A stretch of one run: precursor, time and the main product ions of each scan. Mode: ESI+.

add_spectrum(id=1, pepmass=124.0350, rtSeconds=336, peakList={74.936: 472, 80.048: 490, 96.876: 454, 99.950: 436, 106.032: 345, 112.034: 999})

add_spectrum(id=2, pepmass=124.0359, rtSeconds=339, peakList={80.939: 999})

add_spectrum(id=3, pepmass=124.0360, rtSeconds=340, peakList={80.052: 865, 81.051: 599, 83.022: 699, 88.025: 999, 96.046: 732, 100.032: 933, 122.038: 466})

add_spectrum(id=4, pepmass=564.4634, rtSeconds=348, peakList={88.076: 26, 128.041: 27, 175.114: 55, 237.144: 25, 249.179: 24, 265.149: 34, 270.282: 346, 271.288: 47, 285.175: 31, 292.230: 24, 303.186: 62, 313.248: 28, 321.203: 191, 327.225: 24, 331.223: 71, 343.161: 27, 343.200: 60, 344.210: 24, 361.204: 65, 398.276: 42, 399.776: 25, 401.288: 31, 423.225: 32, 450.305: 31, 451.220: 26, 473.263: 34, 478.334: 130, 479.332: 36, 489.923: 27, 513.711: 32, 546.398: 24, 554.895: 24, 561.888: 122, 562.375: 30, 562.884: 27, 564.463: 999})

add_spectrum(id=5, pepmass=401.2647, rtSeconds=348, peakList={86.097: 66, 146.016: 58, 147.007: 52, 153.026: 52, 163.016: 138, 184.080: 60, 199.999: 48, 211.207: 46, 264.250: 70, 265.255: 92, 302.979: 50, 313.207: 118, 314.212: 84, 319.185: 56, 321.210: 64, 331.179: 86, 331.220: 204, 337.160: 50, 339.223: 256, 341.234: 70, 343.197: 116, 344.214: 98, 347.195: 58, 348.172: 50, 354.236: 46, 357.230: 192, 361.205: 156, 380.731: 62, 381.764: 92, 382.276: 84, 387.783: 60, 390.741: 86, 398.760: 76, 399.156: 48, 399.309: 999, 401.263: 582})

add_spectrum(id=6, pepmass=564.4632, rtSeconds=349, peakList={123.119: 19, 127.040: 19, 163.019: 36, 184.074: 32, 221.224: 19, 241.111: 20, 242.290: 21, 265.148: 47, 270.282: 191, 271.287: 44, 282.280: 19, 312.087: 24, 312.312: 23, 320.668: 19, 321.170: 23, 321.204: 83, 348.920: 19, 408.094: 21, 410.758: 38, 412.792: 19, 463.251: 28, 478.325: 39, 479.711: 23, 485.763: 22, 492.220: 22, 495.563: 19, 501.743: 21, 518.333: 21, 554.605: 24, 561.341: 21, 561.884: 57, 562.321: 27, 562.372: 33, 562.446: 26, 562.893: 30, 564.465: 999})

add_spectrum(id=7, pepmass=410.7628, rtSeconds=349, peakList={89.063: 94, 119.086: 68, 124.997: 86, 130.087: 81, 131.002: 71, 178.007: 66, 181.040: 94, 182.986: 81, 184.075: 71, 187.910: 63, 193.059: 71, 216.979: 86, 228.075: 76, 258.050: 91, 258.977: 68, 259.980: 63, 279.055: 68, 285.138: 76, 303.182: 167, 311.190: 96, 313.209: 91, 321.199: 81, 331.205: 183, 343.196: 821, 344.196: 127, 347.178: 127, 359.169: 94, 361.207: 999, 362.217: 228, 368.068: 66, 372.753: 152, 381.709: 71, 381.753: 134, 408.275: 76, 408.772: 119, 410.764: 776})

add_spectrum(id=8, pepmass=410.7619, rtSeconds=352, peakList={86.096: 66, 125.000: 144, 138.921: 66, 163.015: 261, 172.954: 55, 184.071: 100, 185.079: 100, 215.102: 59, 216.974: 55, 244.141: 74, 279.197: 66, 303.191: 93, 311.316: 98, 314.203: 55, 322.037: 66, 331.217: 439, 339.219: 127, 342.228: 70, 343.195: 999, 344.155: 62, 344.197: 104, 359.234: 55, 361.208: 454, 362.199: 185, 363.202: 78, 367.188: 108, 369.239: 91, 372.791: 59, 380.269: 55, 381.757: 81, 381.923: 70, 382.940: 57, 385.768: 62, 393.285: 66, 394.984: 76, 410.765: 467})

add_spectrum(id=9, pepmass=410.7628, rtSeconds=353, peakList={83.085: 74, 99.044: 71, 135.116: 105, 163.008: 114, 175.827: 80, 183.069: 87, 184.082: 84, 198.978: 96, 228.979: 105, 230.085: 87, 240.032: 77, 242.081: 71, 303.185: 244, 309.147: 84, 310.327: 87, 331.217: 291, 339.234: 142, 343.193: 999, 344.197: 390, 347.182: 71, 349.239: 90, 357.259: 114, 361.203: 405, 362.212: 99, 368.199: 111, 372.238: 80, 378.150: 99, 381.749: 210, 384.221: 118, 390.749: 80, 391.216: 114, 392.230: 102, 401.799: 124, 408.284: 127, 410.767: 597})

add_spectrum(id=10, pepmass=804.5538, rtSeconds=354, peakList={86.097: 57, 87.103: 46, 125.002: 55, 133.099: 31, 146.983: 213, 159.108: 29, 163.016: 92, 171.116: 29, 184.075: 999, 185.082: 39, 265.243: 39, 273.965: 38, 274.113: 40, 292.100: 60, 313.276: 43, 353.150: 32, 356.951: 38, 478.332: 83, 599.494: 53, 600.514: 37, 620.251: 34, 621.483: 219, 622.494: 145, 623.513: 46, 687.235: 31, 702.464: 32, 709.119: 34, 745.471: 149, 746.486: 169, 747.491: 32, 750.410: 39, 752.326: 35, 801.551: 71, 802.069: 44, 802.324: 31, 804.547: 764})

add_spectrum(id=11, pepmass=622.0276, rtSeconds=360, peakList={111.044: 38, 116.073: 36, 130.977: 38, 134.090: 34, 158.050: 39, 168.040: 36, 212.916: 108, 231.925: 60, 238.989: 34, 242.931: 36, 244.927: 42, 248.918: 45, 254.254: 35, 261.226: 38, 287.946: 52, 290.932: 95, 300.927: 42, 314.099: 54, 321.220: 34, 329.038: 41, 331.216: 35, 332.949: 45, 417.252: 35, 419.184: 44, 430.229: 44, 454.354: 50, 476.002: 50, 479.005: 36, 479.343: 41, 512.707: 58, 539.983: 45, 560.516: 36, 564.185: 39, 575.008: 35, 618.493: 35, 622.033: 999})

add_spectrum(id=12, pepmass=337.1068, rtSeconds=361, peakList={109.104: 106, 153.054: 118, 159.116: 74, 163.017: 106, 167.072: 59, 172.951: 82, 183.042: 90, 211.012: 59, 214.972: 82, 229.211: 67, 236.876: 51, 260.892: 86, 288.105: 90, 289.065: 82, 289.246: 118, 294.287: 63, 294.904: 82, 299.123: 86, 305.154: 47, 312.941: 114, 330.046: 90, 335.197: 74, 335.259: 78, 337.107: 999})

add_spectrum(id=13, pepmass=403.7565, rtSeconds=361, peakList={87.098: 131, 151.051: 177, 154.941: 303, 161.012: 111, 163.079: 111, 177.987: 121, 184.075: 409, 210.079: 111, 230.990: 121, 250.977: 116, 285.168: 197, 295.196: 161, 302.028: 116, 303.185: 353, 304.136: 217, 304.179: 151, 313.205: 166, 329.186: 242, 331.186: 141, 331.218: 303, 340.236: 187, 341.167: 136, 343.191: 626, 361.125: 131, 361.212: 156, 365.204: 111, 368.192: 161, 381.754: 424, 385.750: 126, 386.262: 136, 390.755: 146, 395.756: 121, 395.780: 136, 401.253: 151, 401.299: 141, 403.756: 999})

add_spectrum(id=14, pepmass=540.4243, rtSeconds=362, peakList={167.108: 30, 169.088: 161, 172.106: 31, 180.129: 35, 183.104: 30, 197.083: 66, 213.112: 31, 270.280: 547, 271.280: 87, 272.284: 63, 288.290: 51, 297.172: 102, 303.185: 71, 313.199: 42, 331.214: 111, 332.981: 36, 367.258: 33, 373.245: 39, 381.751: 31, 396.779: 35, 403.749: 31, 404.198: 31, 408.782: 39, 409.290: 40, 449.973: 33, 450.294: 48, 465.722: 31, 468.246: 37, 478.331: 96, 511.994: 36, 519.012: 33, 528.763: 33, 537.328: 36, 537.898: 47, 538.308: 37, 540.428: 999})

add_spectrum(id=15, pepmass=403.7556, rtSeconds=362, peakList={110.980: 233, 116.071: 396, 130.042: 293, 136.931: 233, 163.017: 319, 181.024: 465, 184.074: 482, 206.039: 241, 214.942: 250, 225.978: 267, 239.046: 276, 276.134: 241, 303.184: 956, 311.183: 439, 313.209: 319, 321.154: 362, 331.218: 999, 339.246: 344, 343.197: 542, 344.198: 233, 349.163: 233, 356.142: 250, 361.205: 672, 362.209: 310, 363.248: 284, 367.234: 267, 372.760: 517, 381.668: 284, 381.752: 956, 382.258: 534, 382.659: 293, 382.734: 258, 385.763: 706, 386.763: 276, 390.754: 310, 394.744: 542})

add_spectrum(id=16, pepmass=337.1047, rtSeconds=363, peakList={125.021: 90, 136.090: 135, 139.990: 85, 149.016: 99, 194.103: 103, 261.898: 90, 265.250: 77, 275.119: 81, 278.057: 54, 315.017: 59, 316.020: 99, 335.133: 90, 335.212: 85, 337.105: 999})

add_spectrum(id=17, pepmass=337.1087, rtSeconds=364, peakList={228.857: 73, 231.216: 90, 244.942: 151, 251.059: 129, 274.076: 69, 282.288: 103, 326.065: 86, 335.171: 108, 337.105: 999})

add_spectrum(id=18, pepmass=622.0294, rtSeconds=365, peakList={89.106: 40, 125.990: 56, 126.060: 67, 140.066: 46, 149.941: 41, 155.012: 40, 160.019: 64, 179.040: 44, 184.077: 120, 226.934: 81, 228.911: 90, 231.039: 37, 245.931: 80, 258.046: 37, 268.988: 47, 274.093: 75, 276.114: 50, 286.942: 40, 288.935: 55, 289.944: 38, 316.949: 56, 329.958: 101, 404.161: 50, 413.986: 83, 432.781: 47, 436.002: 43, 441.756: 40, 452.752: 50, 477.999: 93, 504.352: 38, 522.947: 46, 575.590: 49, 613.393: 59, 619.374: 58, 619.418: 61, 622.030: 999})

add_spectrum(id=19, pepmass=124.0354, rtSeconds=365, peakList={100.032: 999, 119.002: 461})

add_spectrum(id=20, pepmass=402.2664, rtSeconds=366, peakList={86.086: 162, 106.053: 116, 126.000: 120, 127.076: 130, 159.007: 120, 163.014: 231, 165.025: 139, 173.048: 157, 184.075: 116, 198.983: 204, 228.981: 116, 274.016: 185, 303.184: 208, 311.192: 130, 311.297: 185, 313.207: 204, 328.223: 130, 331.219: 999, 332.220: 176, 339.220: 611, 340.217: 176, 343.193: 370, 346.175: 125, 349.221: 143, 354.907: 130, 357.231: 291, 372.742: 324, 377.019: 120, 381.749: 162, 389.263: 194, 391.254: 166, 392.736: 125, 393.762: 148, 399.783: 319, 400.071: 190, 400.268: 125})

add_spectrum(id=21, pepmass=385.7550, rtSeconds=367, peakList={85.099: 109, 86.099: 124, 109.098: 90, 137.136: 101, 163.003: 113, 173.092: 90, 189.117: 101, 195.106: 105, 211.064: 116, 216.980: 113, 247.956: 86, 259.153: 98, 283.963: 86, 293.178: 94, 303.179: 304, 305.223: 135, 313.211: 417, 314.206: 86, 329.202: 86, 331.217: 999, 333.220: 188, 339.151: 109, 339.221: 240, 353.243: 128, 357.230: 169, 373.202: 180, 373.280: 94, 373.774: 199, 374.764: 94, 385.757: 473})

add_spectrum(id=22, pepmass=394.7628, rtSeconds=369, peakList={162.949: 59, 163.016: 101, 184.072: 56, 229.142: 72, 285.177: 410, 286.141: 82, 292.270: 75, 295.191: 87, 303.188: 999, 303.318: 87, 304.189: 140, 307.180: 56, 313.204: 393, 323.206: 75, 331.217: 957, 331.387: 63, 332.222: 82, 333.229: 75, 342.170: 70, 349.223: 72, 350.266: 61, 372.751: 550, 373.252: 154, 373.736: 63, 374.252: 59, 381.755: 603, 381.992: 70, 382.256: 323, 382.331: 59, 382.761: 159, 383.257: 61, 390.753: 161, 391.228: 175, 391.268: 75, 392.236: 68, 392.308: 119})

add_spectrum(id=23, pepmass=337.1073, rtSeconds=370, peakList={130.999: 44, 238.906: 154, 259.074: 92, 277.093: 75, 278.245: 75, 332.683: 58, 333.393: 133, 335.248: 68, 337.105: 999})

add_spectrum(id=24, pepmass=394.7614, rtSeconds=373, peakList={86.097: 74, 125.003: 166, 136.998: 70, 163.015: 175, 181.026: 123, 184.076: 76, 198.970: 119, 216.982: 111, 221.148: 60, 244.020: 55, 267.168: 117, 285.177: 185, 303.187: 999, 304.188: 121, 313.210: 298, 319.148: 53, 321.197: 117, 322.215: 105, 331.217: 804, 332.177: 70, 332.220: 195, 349.226: 130, 350.244: 55, 372.729: 107, 372.753: 134, 372.947: 64, 373.251: 199, 381.757: 542, 382.254: 358, 382.770: 109, 382.980: 84, 383.272: 55, 383.747: 60, 385.768: 62, 390.741: 125, 393.259: 103})

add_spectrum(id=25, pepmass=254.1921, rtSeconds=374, peakList={83.086: 28, 133.102: 56, 148.115: 38, 162.130: 194, 163.107: 16, 163.127: 25, 171.109: 26, 177.108: 28, 177.161: 122, 178.156: 85, 180.079: 48, 193.004: 29, 209.046: 31, 210.122: 31, 237.223: 29, 254.193: 999})

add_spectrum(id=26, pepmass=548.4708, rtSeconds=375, peakList={95.083: 25, 119.087: 26, 125.005: 16, 175.146: 19, 184.026: 18, 184.087: 16, 203.146: 35, 219.176: 332, 220.189: 26, 253.094: 16, 270.189: 22, 270.281: 371, 271.281: 45, 273.221: 21, 292.089: 16, 296.053: 15, 312.196: 15, 343.192: 18, 372.762: 22, 409.339: 17, 410.776: 30, 417.281: 20, 418.769: 34, 419.256: 16, 449.228: 19, 461.311: 16, 461.372: 16, 478.331: 55, 479.334: 18, 524.242: 17, 524.519: 16, 527.744: 19, 531.369: 16, 537.008: 21, 546.374: 17, 548.468: 999})

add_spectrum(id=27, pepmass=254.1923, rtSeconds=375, peakList={105.067: 31, 117.069: 31, 129.096: 31, 133.094: 45, 162.127: 44, 163.140: 37, 167.145: 40, 177.149: 119, 188.984: 38, 198.135: 26, 200.177: 32, 207.041: 29, 210.125: 37, 213.188: 48, 216.179: 31, 219.208: 29, 219.816: 28, 231.144: 44, 237.224: 81, 254.191: 999})

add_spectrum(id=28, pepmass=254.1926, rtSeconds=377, peakList={127.046: 52, 139.152: 75, 162.130: 227, 167.141: 155, 177.157: 287, 181.165: 72, 195.181: 57, 198.132: 106, 225.137: 60, 237.218: 32, 254.192: 999})

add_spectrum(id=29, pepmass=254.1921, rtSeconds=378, peakList={95.086: 86, 97.064: 74, 117.071: 65, 121.020: 68, 121.099: 114, 147.105: 96, 153.160: 59, 162.129: 234, 163.135: 65, 167.125: 74, 167.144: 92, 172.086: 105, 174.134: 34, 177.155: 166, 209.123: 96, 210.930: 74, 254.191: 999})

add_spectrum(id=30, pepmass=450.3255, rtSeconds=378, peakList={86.095: 21, 120.011: 42, 121.067: 33, 138.023: 881, 139.025: 23, 167.040: 29, 169.027: 31, 175.028: 23, 198.044: 121, 233.948: 19, 233.972: 25, 242.985: 27, 243.245: 19, 249.115: 39, 255.078: 30, 268.993: 21, 311.257: 22, 329.191: 32, 331.228: 41, 334.166: 25, 339.220: 20, 340.214: 31, 341.308: 41, 350.081: 28, 360.330: 25, 380.216: 23, 385.222: 20, 389.756: 34, 395.272: 33, 403.757: 54, 410.725: 21, 418.768: 29, 423.747: 22, 424.277: 22, 448.305: 21, 450.327: 999})

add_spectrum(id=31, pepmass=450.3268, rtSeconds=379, peakList={99.116: 30, 118.918: 35, 119.899: 27, 120.012: 62, 120.081: 26, 134.913: 22, 138.024: 792, 140.014: 34, 146.104: 32, 146.956: 22, 151.148: 31, 180.039: 32, 198.046: 235, 198.968: 29, 213.013: 26, 213.086: 27, 246.027: 25, 292.905: 25, 311.801: 25, 322.100: 37, 325.000: 25, 331.212: 32, 339.223: 24, 342.300: 22, 343.200: 39, 345.210: 24, 355.799: 22, 360.194: 34, 365.237: 38, 391.226: 28, 393.113: 28, 433.266: 37, 434.990: 29, 436.831: 31, 448.293: 28, 450.326: 999})

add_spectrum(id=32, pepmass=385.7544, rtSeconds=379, peakList={86.104: 221, 110.976: 116, 112.991: 126, 121.102: 126, 143.007: 126, 162.950: 147, 163.025: 347, 163.146: 126, 195.114: 152, 216.012: 163, 232.075: 147, 239.133: 252, 258.115: 116, 276.152: 116, 295.199: 326, 303.184: 252, 304.192: 216, 311.191: 421, 313.197: 168, 313.238: 131, 321.198: 142, 329.205: 384, 329.251: 147, 330.210: 174, 331.181: 184, 331.219: 999, 339.210: 373, 340.226: 268, 343.964: 126, 349.240: 294, 355.247: 189, 357.229: 131, 358.227: 242, 369.320: 131, 373.761: 284, 374.278: 168})

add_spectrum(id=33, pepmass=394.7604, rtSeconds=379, peakList={125.004: 67, 127.025: 61, 136.996: 106, 164.952: 61, 165.018: 79, 198.975: 75, 227.133: 79, 228.984: 65, 229.141: 69, 283.752: 65, 285.173: 173, 286.175: 83, 295.195: 71, 297.045: 67, 303.185: 655, 304.188: 83, 310.132: 79, 313.205: 315, 314.074: 85, 315.231: 73, 321.191: 67, 331.216: 999, 332.066: 63, 332.220: 114, 349.219: 118, 354.070: 81, 364.887: 71, 372.750: 138, 381.697: 87, 381.757: 419, 382.169: 69, 382.245: 87, 382.347: 65, 382.759: 106, 387.266: 65, 391.266: 87})

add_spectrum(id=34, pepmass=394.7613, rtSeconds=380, peakList={104.106: 90, 151.017: 80, 163.017: 227, 207.063: 95, 210.971: 65, 212.219: 65, 213.050: 70, 224.107: 70, 241.110: 67, 263.274: 80, 267.159: 90, 271.159: 67, 277.198: 82, 283.989: 115, 285.172: 217, 295.197: 105, 303.189: 809, 304.188: 170, 313.200: 185, 321.198: 200, 331.216: 999, 332.217: 330, 337.141: 67, 349.230: 72, 354.234: 147, 372.756: 415, 373.199: 72, 373.246: 182, 374.232: 97, 381.753: 622, 382.258: 227, 383.267: 127, 383.748: 142, 385.788: 97, 391.259: 70, 392.248: 72})

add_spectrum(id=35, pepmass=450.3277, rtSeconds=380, peakList={85.100: 62, 120.013: 37, 138.023: 999, 140.018: 62, 189.011: 21, 194.033: 41, 198.043: 152, 205.080: 23, 217.162: 49, 219.036: 37, 246.948: 28, 258.853: 41, 261.256: 42, 270.954: 49, 274.090: 34, 290.846: 34, 296.970: 59, 311.180: 20, 322.186: 41, 334.049: 20, 341.322: 104, 343.205: 36, 358.157: 28, 361.196: 64, 362.210: 57, 403.761: 39, 411.726: 33, 413.245: 51, 427.245: 21, 447.663: 21, 448.302: 29, 448.393: 41, 450.327: 916})

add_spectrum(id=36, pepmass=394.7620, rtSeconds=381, peakList={86.097: 125, 125.006: 269, 163.013: 101, 166.063: 92, 167.035: 70, 181.025: 150, 184.074: 67, 227.130: 70, 283.277: 104, 285.177: 358, 295.194: 241, 303.188: 999, 304.189: 159, 305.760: 89, 313.211: 364, 314.217: 73, 317.204: 70, 321.200: 217, 330.155: 73, 331.170: 70, 331.215: 877, 332.217: 257, 333.316: 104, 335.220: 98, 339.208: 162, 349.222: 171, 350.257: 101, 351.236: 104, 372.701: 98, 372.744: 553, 373.236: 101, 381.753: 568, 382.242: 116, 382.733: 128, 390.758: 208, 393.260: 131})

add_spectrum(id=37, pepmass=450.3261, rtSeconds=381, peakList={120.012: 90, 122.071: 63, 138.025: 999, 140.024: 73, 154.013: 66, 177.091: 70, 184.142: 77, 198.008: 90, 198.043: 167, 202.133: 42, 204.968: 66, 219.030: 59, 220.949: 73, 225.994: 87, 271.097: 87, 314.217: 80, 321.203: 49, 329.207: 104, 331.222: 205, 341.299: 49, 343.193: 59, 344.195: 45, 373.231: 56, 378.098: 84, 379.172: 66, 391.699: 94, 403.778: 66, 408.269: 80, 412.201: 73, 413.084: 49, 413.808: 111, 417.248: 77, 439.254: 136, 444.250: 94, 448.291: 108, 450.329: 773})

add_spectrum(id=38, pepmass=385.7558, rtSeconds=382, peakList={86.099: 563, 125.001: 216, 130.985: 110, 133.005: 102, 146.027: 102, 153.128: 106, 163.021: 334, 164.157: 110, 165.022: 110, 165.977: 135, 180.962: 195, 180.992: 135, 193.087: 106, 199.000: 131, 211.028: 89, 214.118: 89, 216.981: 245, 220.983: 102, 283.282: 102, 285.160: 97, 294.179: 102, 303.186: 406, 311.188: 368, 313.207: 533, 314.184: 89, 321.210: 296, 329.205: 169, 331.093: 93, 331.218: 999, 332.223: 343, 334.676: 97, 339.225: 398, 357.232: 161, 367.275: 123, 373.760: 212, 385.759: 555})

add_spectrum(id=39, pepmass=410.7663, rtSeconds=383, peakList={116.999: 83, 140.997: 76, 181.022: 152, 184.073: 175, 188.915: 73, 195.068: 79, 211.071: 109, 223.089: 149, 264.068: 103, 267.263: 106, 299.192: 152, 301.217: 132, 311.185: 116, 313.205: 222, 330.208: 73, 331.207: 146, 332.220: 155, 343.196: 999, 344.203: 112, 353.266: 99, 358.148: 83, 361.209: 466, 362.149: 79, 362.217: 159, 366.231: 79, 367.182: 103, 378.047: 119, 381.761: 248, 386.309: 103, 386.808: 132, 387.271: 149, 391.741: 76, 394.760: 112, 399.948: 79, 408.281: 89, 410.764: 579})

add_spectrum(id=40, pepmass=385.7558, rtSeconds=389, peakList={83.089: 132, 86.090: 117, 125.000: 163, 154.951: 204, 163.017: 170, 180.962: 159, 181.029: 238, 183.014: 114, 189.048: 114, 201.953: 106, 211.104: 117, 216.979: 185, 217.038: 110, 224.112: 132, 242.077: 151, 258.036: 114, 285.175: 182, 293.185: 223, 303.184: 477, 309.217: 117, 311.194: 348, 313.201: 420, 321.204: 204, 329.202: 484, 331.179: 125, 331.217: 999, 331.264: 102, 332.219: 220, 339.223: 605, 349.228: 216, 357.238: 299, 365.191: 121, 368.288: 121, 383.150: 121, 383.351: 182, 385.760: 613})

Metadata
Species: Mus musculus
Acquired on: Bruker impact HD (Q-TOF)
This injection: material: fetal brain; time: embryonic day 17.5
Data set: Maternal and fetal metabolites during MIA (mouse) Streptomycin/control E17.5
